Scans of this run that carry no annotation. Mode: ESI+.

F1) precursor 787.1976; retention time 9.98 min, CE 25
mass | INTENSITY
184.073 | 100
86.097 | 5

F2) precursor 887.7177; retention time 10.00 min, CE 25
mass | INTENSITY
184.073 | 100
786.597 | 18
627.533 | 18
341.304 | 15

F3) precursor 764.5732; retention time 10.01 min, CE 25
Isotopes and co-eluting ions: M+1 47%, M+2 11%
mass | INTENSITY
102.128 | 100
623.502 | 6

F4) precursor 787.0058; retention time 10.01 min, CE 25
mass | INTENSITY
184.073 | 100
86.097 | 5

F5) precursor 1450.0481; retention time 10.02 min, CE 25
mass | INTENSITY
184.073 | 100
787.602 | 11
786.599 | 11
185.076 | 6

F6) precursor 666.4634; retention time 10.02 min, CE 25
mass | INTENSITY
498.274 | 100
497.271 | 99
554.336 | 95
610.400 | 69
553.333 | 59
496.268 | 34
666.460 | 23
441.209 | 23
609.396 | 19
442.211 | 15
552.330 | 11
440.205 | 10
495.265 | 4

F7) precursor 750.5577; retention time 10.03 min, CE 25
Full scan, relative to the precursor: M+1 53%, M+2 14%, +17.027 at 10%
mass | INTENSITY
88.112 | 100
184.073 | 4

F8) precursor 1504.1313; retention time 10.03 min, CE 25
mass | INTENSITY
184.073 | 100
787.602 | 16
786.599 | 15
185.076 | 6

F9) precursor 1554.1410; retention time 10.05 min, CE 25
mass | INTENSITY
184.073 | 100
786.598 | 24

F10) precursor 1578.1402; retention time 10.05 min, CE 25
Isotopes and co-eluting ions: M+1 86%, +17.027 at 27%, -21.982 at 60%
mass | INTENSITY
184.073 | 100
786.599 | 21
810.596 | 4

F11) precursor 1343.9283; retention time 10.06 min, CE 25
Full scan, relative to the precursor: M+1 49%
mass | INTENSITY
663.453 | 100
664.456 | 97
607.390 | 86
551.327 | 69
608.394 | 68
552.330 | 45
495.265 | 40
496.268 | 21

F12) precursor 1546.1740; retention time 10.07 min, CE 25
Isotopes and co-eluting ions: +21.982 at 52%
mass | INTENSITY
184.073 | 100
185.076 | 7
787.602 | 7
761.587 | 7
760.583 | 7
786.599 | 6

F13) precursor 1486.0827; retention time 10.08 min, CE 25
mass | INTENSITY
577.517 | 100
627.533 | 92
628.536 | 89
578.521 | 82
341.304 | 36
342.307 | 13
95.086 | 7
203.179 | 5
81.070 | 5

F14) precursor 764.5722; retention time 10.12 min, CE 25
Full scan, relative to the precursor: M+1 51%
mass | INTENSITY
102.128 | 100
623.502 | 31
387.288 | 6
184.073 | 5

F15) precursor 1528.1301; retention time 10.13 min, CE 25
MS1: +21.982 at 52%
mass | INTENSITY
184.073 | 100
760.583 | 15
761.586 | 14
185.076 | 7

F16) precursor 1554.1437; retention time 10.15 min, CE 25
mass | INTENSITY
184.073 | 100
786.598 | 26

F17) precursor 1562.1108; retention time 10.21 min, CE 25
mass | INTENSITY
653.548 | 100
627.533 | 69
341.304 | 21

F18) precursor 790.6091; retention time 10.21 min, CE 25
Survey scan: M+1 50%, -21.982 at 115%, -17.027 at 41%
mass | INTENSITY
184.073 | 100
649.516 | 25
164.008 | 10
747.493 | 8
605.549 | 7
120.966 | 5

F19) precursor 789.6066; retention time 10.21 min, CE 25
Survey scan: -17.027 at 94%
mass | INTENSITY
184.073 | 100
185.076 | 34
186.077 | 25
789.609 | 9
86.097 | 4

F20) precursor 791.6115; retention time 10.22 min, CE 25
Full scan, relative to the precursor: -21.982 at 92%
mass | INTENSITY
184.073 | 100
650.519 | 28
185.076 | 13
164.008 | 11
748.495 | 8
606.553 | 7
120.966 | 6
86.097 | 4

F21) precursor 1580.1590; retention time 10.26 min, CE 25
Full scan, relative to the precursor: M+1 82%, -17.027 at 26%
mass | INTENSITY
184.073 | 100
812.615 | 23

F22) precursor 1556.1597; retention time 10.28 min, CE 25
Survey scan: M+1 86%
mass | INTENSITY
184.073 | 100
812.615 | 23

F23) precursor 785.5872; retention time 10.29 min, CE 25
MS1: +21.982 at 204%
mass | INTENSITY
184.073 | 100
185.076 | 12
785.585 | 5

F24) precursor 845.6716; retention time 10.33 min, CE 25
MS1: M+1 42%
mass | INTENSITY
102.128 | 100
603.534 | 90
184.073 | 4

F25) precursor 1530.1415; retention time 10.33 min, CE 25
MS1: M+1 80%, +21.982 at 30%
mass | INTENSITY
184.073 | 100
786.600 | 24

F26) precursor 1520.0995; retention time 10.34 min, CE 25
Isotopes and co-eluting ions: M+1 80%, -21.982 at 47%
mass | INTENSITY
603.533 | 100
385.273 | 62
184.073 | 28
392.291 | 24
627.534 | 14
389.304 | 8
635.540 | 6
95.086 | 5
341.304 | 5
81.070 | 5

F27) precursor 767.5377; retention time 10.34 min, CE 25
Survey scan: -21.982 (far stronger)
mass | INTENSITY
626.519 | 100
164.008 | 86
767.536 | 56
604.537 | 43
120.966 | 40
724.496 | 39
184.073 | 26
625.517 | 6
165.012 | 4

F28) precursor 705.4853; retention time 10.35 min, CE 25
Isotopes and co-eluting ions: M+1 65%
mass | INTENSITY
184.073 | 100
705.482 | 51
185.076 | 14
438.663 | 5
88.112 | 4

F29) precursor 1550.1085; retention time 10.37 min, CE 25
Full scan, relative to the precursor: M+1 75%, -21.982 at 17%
mass | INTENSITY
665.548 | 100
603.533 | 69
184.073 | 20
806.567 | 5

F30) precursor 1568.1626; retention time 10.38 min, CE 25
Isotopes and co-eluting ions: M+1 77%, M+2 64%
mass | INTENSITY
184.073 | 100
824.614 | 23

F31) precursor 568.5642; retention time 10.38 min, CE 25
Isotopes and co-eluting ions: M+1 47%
mass | INTENSITY
568.565 | 100
284.294 | 19
311.293 | 14
312.325 | 11
184.073 | 9
283.262 | 9
104.107 | 1
142.135 | 1
302.306 | 1
301.235 | 1

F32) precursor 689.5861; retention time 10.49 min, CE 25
mass | INTENSITY
351.228 | 100
339.288 | 68
407.255 | 32
361.271 | 17
385.273 | 10

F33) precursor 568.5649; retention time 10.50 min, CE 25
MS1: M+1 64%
mass | INTENSITY
568.565 | 100
284.294 | 21
311.293 | 14
312.325 | 13
283.262 | 9
184.073 | 8
550.551 | 4
142.134 | 1
302.305 | 1
284.257 | 1

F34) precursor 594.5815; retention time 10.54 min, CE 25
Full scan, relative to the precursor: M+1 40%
mass | INTENSITY
594.580 | 100
338.340 | 30
283.262 | 23
88.076 | 1

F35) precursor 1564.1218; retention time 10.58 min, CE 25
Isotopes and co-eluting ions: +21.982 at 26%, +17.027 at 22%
mass | INTENSITY
653.548 | 100
629.549 | 85
184.073 | 12
654.552 | 7
628.537 | 5
341.304 | 5
95.086 | 4

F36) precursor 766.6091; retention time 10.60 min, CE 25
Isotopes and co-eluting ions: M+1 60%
mass | INTENSITY
184.073 | 100
625.515 | 8

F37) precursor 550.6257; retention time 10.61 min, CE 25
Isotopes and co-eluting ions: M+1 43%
mass | INTENSITY
550.627 | 100
495.264 | 1
301.236 | 1
439.205 | 1

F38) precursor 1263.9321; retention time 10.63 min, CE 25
mass | INTENSITY
689.510 | 100

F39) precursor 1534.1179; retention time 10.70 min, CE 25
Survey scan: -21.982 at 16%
mass | INTENSITY
641.549 | 100
361.273 | 36
355.320 | 26
392.291 | 18
184.073 | 17
782.566 | 6
203.179 | 6
611.539 | 5

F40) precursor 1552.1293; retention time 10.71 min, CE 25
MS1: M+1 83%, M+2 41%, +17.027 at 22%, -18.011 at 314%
mass | INTENSITY
629.549 | 100
641.549 | 93
184.073 | 76
355.320 | 26
341.304 | 15
642.555 | 14
628.537 | 12
800.613 | 10
627.535 | 8
782.567 | 7
643.560 | 5
81.070 | 4

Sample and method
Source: Mus musculus
Mass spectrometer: Thermo Q Exactive Plus Orbitrap
This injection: genotype: wild type; method: positive mode, reversed phase C18; material: liver; treatment: 24 h fasting, no NAC; chromatography: Reversed phase; ACQUITY UPLC CSH C18 (100 x 2.1mm,1.7um)
Dataset: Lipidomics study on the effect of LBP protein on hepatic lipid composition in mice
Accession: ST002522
